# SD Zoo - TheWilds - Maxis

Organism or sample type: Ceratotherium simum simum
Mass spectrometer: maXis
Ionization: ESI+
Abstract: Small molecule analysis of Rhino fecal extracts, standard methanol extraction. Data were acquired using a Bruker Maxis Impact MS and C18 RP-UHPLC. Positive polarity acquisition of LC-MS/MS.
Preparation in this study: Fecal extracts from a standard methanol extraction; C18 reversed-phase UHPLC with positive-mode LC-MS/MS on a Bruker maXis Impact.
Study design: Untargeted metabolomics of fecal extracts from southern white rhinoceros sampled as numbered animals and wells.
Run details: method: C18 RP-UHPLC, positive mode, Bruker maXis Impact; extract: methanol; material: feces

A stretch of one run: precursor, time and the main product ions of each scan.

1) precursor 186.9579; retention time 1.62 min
>40%	162.057
10-40%	84.963 116.050 144.046
<10%	72.940 89.040 90.951 138.967

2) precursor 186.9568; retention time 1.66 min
>40%	162.056
10-40%	89.040 116.050 144.046
<10%	102.973 134.013

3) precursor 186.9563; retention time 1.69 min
>40%	144.046 162.056
10-40%	89.041 116.051
<10%	84.961

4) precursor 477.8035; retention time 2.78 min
>40%	154.087
10-40%	153.103 155.091 171.113 172.098 239.138
<10%	86.062 87.057 173.104 189.124 255.184 256.168 257.156 290.180 298.691 324.189 332.711 341.220 401.058 409.244 410.260 426.272

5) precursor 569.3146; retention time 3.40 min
>40%	569.314
<10%	86.097 123.041 133.066 227.086 231.102 247.082 263.126 319.145 325.164 339.179 369.074 372.125 387.074 433.183

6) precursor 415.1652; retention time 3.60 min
>40%	227.060 245.071 263.082
10-40%	209.049 246.075
<10%	153.023 171.034 189.045 191.041 207.055 210.058 227.124 228.063 231.058 249.062 264.085 267.121 281.091 413.171 413.221 413.245 415.162

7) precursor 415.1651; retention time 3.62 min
>40%	227.060 245.072 263.082
10-40%	209.053 246.074 343.092 387.079 413.260
<10%	107.051 123.045 139.078 145.102 189.049 228.067 245.114 264.083 325.068 341.065 369.062 370.069 376.090 388.083

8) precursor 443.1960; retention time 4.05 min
>40%	241.076 259.085 277.096
10-40%	223.065 242.081 260.088 278.099 443.192
<10%	140.073 181.082 203.059 209.081 221.070 239.098 245.066 249.152 257.085 261.091 279.104 295.107 302.194 367.165

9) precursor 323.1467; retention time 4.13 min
>40%	303.114
10-40%	195.068 209.075 285.105 301.097 304.117
<10%	81.072 119.087 120.044 131.004 167.039 167.070 182.060 184.077 196.071 210.082 237.105 259.087 260.110 274.086 275.115 302.103

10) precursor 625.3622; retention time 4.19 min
>40%	622.029
10-40%	540.007 623.031
<10%	289.946 301.156 331.953 343.169 344.174 351.960 393.972 413.979 415.972 455.986 468.251 469.254 470.257 475.991 477.991 541.001 558.015 593.331 594.339

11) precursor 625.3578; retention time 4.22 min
>40%	622.030
10-40%	540.006 623.033
<10%	289.944 331.956 344.178 351.962 353.954 393.974 413.976 415.974 455.988 468.252 475.995 477.990 541.009 558.014 593.330

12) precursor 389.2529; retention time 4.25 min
>40%	389.251
<10%	109.065 119.083 130.088 139.095 169.087 331.197 347.066 371.191 387.244

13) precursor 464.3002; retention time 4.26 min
>40%	464.302
10-40%	273.042
<10%	95.087 133.098 145.067 150.091 152.058 191.074 211.144 244.125 257.132 258.146 269.178 271.135 284.167 287.054 287.178 302.039 449.095 461.206 462.282 462.348

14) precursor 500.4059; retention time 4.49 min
>40%	500.406
10-40%	123.043 216.211 465.372 482.392
<10%	114.092 149.129 153.018 159.119 197.082 199.184 237.116 251.125 258.218 293.209 295.152 328.130 430.314 466.264 479.167 483.390 498.264

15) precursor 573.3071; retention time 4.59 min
>40%	255.188
10-40%	243.188 256.190 389.247 494.396 512.405 555.298 556.298 573.308
<10%	123.044 148.077 227.155 230.230 239.157 241.173 254.179 257.198 272.231 313.117 390.255 513.407 536.404

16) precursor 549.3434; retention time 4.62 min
>40%	299.177 300.184
10-40%	301.187 424.259 425.269 549.343
<10%	123.043 149.099 227.152 261.116 285.156 300.114 302.190 321.114 426.269 427.281 547.359

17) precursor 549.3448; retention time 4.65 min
>40%	299.178 300.185
10-40%	301.190 424.264 425.266 426.274 549.341
<10%	111.080 121.103 126.092 137.059 193.048 239.096 271.122 299.116 301.151 302.193 312.116 329.109 329.170 349.178 547.325

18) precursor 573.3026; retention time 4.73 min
>40%	570.448 571.451
10-40%	142.125 244.240 255.188 314.245 552.439 553.443
<10%	137.059 223.099 227.214 243.185 256.192 286.249 313.125 315.245 434.206 465.370 534.429 554.439 555.264 571.291

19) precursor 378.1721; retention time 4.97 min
>40%	130.066
10-40%	131.068 170.064
<10%	138.094 157.064 171.081 172.090 181.087 193.087 217.089 357.160

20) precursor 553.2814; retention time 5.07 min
>40%	388.239 553.282
10-40%	255.188 267.150 387.230 389.245 418.215 432.191
<10%	123.043 137.060 243.185 253.172 265.138 266.138 268.161 311.142 325.167 372.209 420.229 433.196 524.239 550.426

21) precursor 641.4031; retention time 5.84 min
>40%	641.401
10-40%	123.042 165.090
<10%	123.083 137.058 169.094 193.087 195.101 219.106 221.115 265.110 267.122 311.137 316.070 329.065 363.222 367.182 437.189 449.209 581.388 621.364

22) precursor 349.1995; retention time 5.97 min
>40%	349.200
<10%	119.086 123.082 161.098 233.120 235.097 293.134

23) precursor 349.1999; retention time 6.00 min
>40%	349.199
<10%	109.068 119.085 123.044 135.083 139.003 221.113 235.093 268.929 291.156 292.164 293.137 347.219

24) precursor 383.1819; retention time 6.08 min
>40%	383.185
<10%	109.104 119.088 123.041 133.103 135.078 153.053 157.018 163.077 180.074 193.087 195.095 209.077 215.178 235.131 237.111 255.107 331.208 381.278

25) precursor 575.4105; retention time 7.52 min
>40%	575.411
<10%	123.044 137.059 139.010 140.069 189.124 197.080 211.093 237.112 253.106 255.125 265.110 294.136 311.146 383.208 535.270 573.419

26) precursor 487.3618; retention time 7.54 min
>40%	487.361
10-40%	133.102
<10%	123.045 123.084 137.061 149.097 197.083 197.118 209.082 211.065 223.103 233.115 239.125 485.247 485.317

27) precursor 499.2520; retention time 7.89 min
>40%	123.043 137.058 179.071 181.083 195.101 197.079 237.112
10-40%	121.062 193.085 223.096 251.126 255.123 267.117 279.130 293.137 293.176 295.154 325.158 353.173 369.190 497.270 499.250

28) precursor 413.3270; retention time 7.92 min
>40%	413.324
10-40%	123.043
<10%	137.097 149.135 181.086 189.166 191.178 201.170 207.097 209.081 237.114 279.160 331.220

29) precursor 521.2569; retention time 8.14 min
>40%	521.257
10-40%	237.112 519.258
<10%	191.066 195.104 207.099 223.092 236.140 295.147 347.179 462.246 492.215 518.397 519.378

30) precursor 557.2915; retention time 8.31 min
>40%	123.043 137.059 181.085 195.103 223.063 237.111 251.124 295.151 299.064 311.146 355.070 555.278 557.291
10-40%	179.112 209.081 223.099 235.134 253.103 253.141 351.179 356.071 367.212

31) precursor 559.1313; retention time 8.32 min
>40%	559.132
10-40%	123.041 211.098 295.155 311.149
<10%	121.104 137.059 164.081 177.092 179.069 181.083 195.094 197.078 209.083 223.067 225.070 235.131 237.110 251.127 255.122 293.176 557.280

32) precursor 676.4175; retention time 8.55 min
>40%	676.417
10-40%	179.108 195.102 237.112
<10%	123.043 137.059 181.085 193.083 197.076 200.952 223.095 226.953 295.150 309.130 311.154 329.150 359.226 369.188 385.189 562.344 573.467 673.360

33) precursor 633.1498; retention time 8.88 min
>40%	633.150
<10%	123.042 179.069 181.088 197.079 223.094 225.066 235.131 237.112 255.122 295.155 309.176 311.160 313.167 329.155 341.162 357.066 358.071 365.166 369.184 407.215 631.454

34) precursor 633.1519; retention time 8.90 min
>40%	633.152
10-40%	237.111
<10%	123.043 179.070 181.086 197.078 225.051 235.094 253.137 285.007 309.134 311.150 313.127 313.156 323.147 325.167 327.140 329.153 355.076 357.068 405.164 631.425

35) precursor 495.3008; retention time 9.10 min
>40%	495.301
10-40%	123.042 237.111
<10%	137.061 158.967 165.054 177.092 181.084 184.887 195.104 209.080 221.117 235.131 249.109 251.089 253.110 267.117 277.143 295.119 295.155 309.166 325.163

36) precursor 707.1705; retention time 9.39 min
>40%	707.169
<10%	123.042 179.070 195.102 196.104 197.080 200.955 207.098 223.096 237.112 256.126 271.117 295.151 299.060 311.142 327.135 329.159 357.071 365.192 367.172 369.186 705.368

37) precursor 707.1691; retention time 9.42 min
>40%	707.169
10-40%	137.059 181.082 197.081 237.111 267.119 295.152 705.385
<10%	123.045 193.084 194.089 211.095 239.090 265.104 325.165 327.180 351.180 381.194 387.200 401.181 419.202 435.194

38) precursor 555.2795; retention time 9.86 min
>40%	123.043 181.085 237.111 295.152 311.147
10-40%	137.058 177.088 179.069 193.086 195.101 197.082 209.078 223.093 235.132 251.127 253.142 293.173 307.152 309.134 365.194 369.191 553.275

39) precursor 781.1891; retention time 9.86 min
>40%	781.188
10-40%	123.042 137.055 193.086 195.101 197.080 237.110 295.153 381.187 385.182
<10%	179.069 251.129 253.145 271.116 309.134 323.145 325.163 341.163 351.139 367.173 369.190 441.210

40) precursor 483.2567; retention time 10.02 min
>40%	123.043 181.086 237.112 295.154
10-40%	137.060 177.089 179.070 179.106 193.087 195.101 197.077 209.078 211.093 223.095 235.132 251.125 267.121 296.156 309.167 353.191 481.272 483.256

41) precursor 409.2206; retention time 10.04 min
>40%	179.068 237.110
10-40%	123.044 137.059 163.074 177.089 179.105 181.085 193.084 195.101 209.078 223.095 235.131 238.116 277.144 291.157 295.151 349.163 351.178 407.204 407.237 409.219

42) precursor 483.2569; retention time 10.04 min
>40%	123.043 179.069 181.085 235.132 237.112 295.152
10-40%	137.059 177.091 179.106 193.085 195.101 197.078 209.080 221.114 223.095 251.127 291.157 293.139 353.191 481.242 481.274 483.257

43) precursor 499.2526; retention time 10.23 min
>40%	123.043 181.085 195.100 237.112
10-40%	137.058 158.966 177.089 179.070 193.084 197.079 209.081 223.094 235.132 251.128 255.121 295.150 309.170 311.147 369.196 497.241 497.272 499.247

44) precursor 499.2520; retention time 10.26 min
>40%	123.044 137.059 179.068 181.085 195.100 235.133 237.110 295.155
10-40%	177.092 179.105 193.082 209.079 223.095 238.114 251.126 253.140 307.149 309.170 311.149 369.190 497.273 499.254

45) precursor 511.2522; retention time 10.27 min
>40%	123.042 181.085 197.079 237.111
10-40%	121.064 137.058 179.067 179.104 193.086 195.101 209.079 211.094 223.093 235.129 251.128 265.105 267.122 279.156 295.153 325.162 509.270 511.252

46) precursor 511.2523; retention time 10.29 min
>40%	123.044 181.087 237.112
10-40%	137.059 177.089 179.069 193.086 195.101 197.080 209.081 221.115 235.131 251.129 255.122 265.105 267.122 279.121 295.153 307.153 325.166 509.268 511.254

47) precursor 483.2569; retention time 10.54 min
>40%	123.043 237.111 295.153
10-40%	137.059 179.068 181.085 183.065 193.087 195.099 209.082 209.119 221.116 223.097 235.132 251.128 253.140 293.134 293.175 296.156 351.176 481.269 483.252

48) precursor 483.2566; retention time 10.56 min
>40%	123.043 181.085 195.101 237.111
10-40%	137.059 163.075 177.091 179.068 179.106 193.088 197.078 207.101 209.079 221.115 223.097 235.132 251.127 295.153 351.176 353.193 481.266 483.260

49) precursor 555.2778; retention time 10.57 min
>40%	123.042 195.100 237.111 251.126 295.153 311.148
10-40%	121.064 137.058 158.965 177.088 179.068 181.084 193.084 197.080 209.080 235.131 253.141 255.123 267.121 293.136 309.168 553.291

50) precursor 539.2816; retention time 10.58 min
>40%	123.042 181.085 195.102 237.112 295.153
10-40%	137.059 177.091 179.070 193.084 197.078 221.113 235.133 251.126 277.145 282.282 293.141 293.174 307.153 349.203 353.195 537.263 539.288

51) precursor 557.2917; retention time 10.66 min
>40%	123.043 181.085 195.100 197.080 237.111 295.152
10-40%	137.059 179.068 211.097 216.925 223.095 226.953 235.132 251.128 253.142 255.122 267.120 311.149 351.178 555.272 555.312 557.285

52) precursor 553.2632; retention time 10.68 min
>40%	123.043 181.084 193.083 235.132 237.111 251.126 295.151 550.627 551.634
10-40%	121.064 137.059 179.067 195.100 197.083 223.095 267.121 293.135 309.134 311.144 323.147 551.285 551.353

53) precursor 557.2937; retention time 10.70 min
>40%	123.043 181.084 195.100 237.110 295.152 557.290
10-40%	137.057 158.963 179.071 193.084 197.078 209.080 211.095 226.953 235.129 251.128 255.119 267.123 309.170 311.148 367.210 555.281

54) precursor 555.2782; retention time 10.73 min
>40%	123.043 181.085 195.101 226.953 237.111 251.127 295.154
10-40%	137.060 158.965 163.076 179.068 193.083 197.079 209.079 235.133 253.107 265.108 293.138 309.169 311.148 351.177 553.285

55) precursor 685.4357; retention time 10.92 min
>40%	685.436
<10%	123.043 137.059 181.085 183.064 195.100 197.080 209.078 226.951 237.111 253.141 267.120 295.152 311.147 323.146 325.161 329.160 351.177 367.168 369.190 381.189 385.180

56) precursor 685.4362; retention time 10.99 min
>40%	685.435
<10%	123.043 137.059 158.964 181.085 197.081 209.080 211.098 216.926 226.954 237.111 251.129 255.123 267.121 295.153 309.167 311.146 329.162 369.194 381.189 385.183 683.348

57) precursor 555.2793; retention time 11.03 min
>40%	123.043 179.069 181.085 195.101 237.110 295.154 311.148
10-40%	137.059 158.966 177.089 179.106 193.086 209.079 216.925 223.095 226.953 235.133 251.125 253.105 253.143 553.289 555.275

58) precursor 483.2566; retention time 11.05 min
>40%	123.042 181.086 237.111 295.154
10-40%	121.064 137.059 163.075 165.053 177.089 179.070 193.085 195.101 209.081 209.116 223.095 235.132 251.126 277.140 279.158 351.179 481.245 483.256

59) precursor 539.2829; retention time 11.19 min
>40%	123.043 181.084 195.102 235.132 237.111 282.280 295.154 537.267
10-40%	177.090 179.069 193.086 197.080 223.094 251.127 253.144 267.120 281.296 283.282 293.137 351.178 353.195 539.284

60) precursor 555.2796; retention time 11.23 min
>40%	123.043 179.070 181.085 195.101 235.131 237.111 295.155
10-40%	137.060 158.966 193.085 197.080 209.079 226.953 251.126 253.142 267.120 296.156 309.168 311.146 367.211 369.184 553.292

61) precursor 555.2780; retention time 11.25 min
>40%	123.043 137.058 195.100 237.112 295.153 311.149
10-40%	158.965 179.070 181.085 193.085 197.080 209.081 221.116 223.095 226.953 251.127 253.145 309.172 325.165 351.182 553.295 555.281

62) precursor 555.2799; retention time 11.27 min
>40%	123.043 137.058 181.084 195.102 237.112 295.154 311.146
10-40%	158.965 177.090 179.069 193.085 197.079 209.081 223.096 251.125 253.105 293.135 309.165 353.193 425.215 553.287 555.286

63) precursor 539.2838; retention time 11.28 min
>40%	282.281
10-40%	123.043 181.085 193.085 195.101 237.111 281.298 283.284 295.155 299.306
<10%	137.059 179.070 209.082 223.096 235.131 251.128 293.136 293.173 309.131 311.147 353.191 537.265
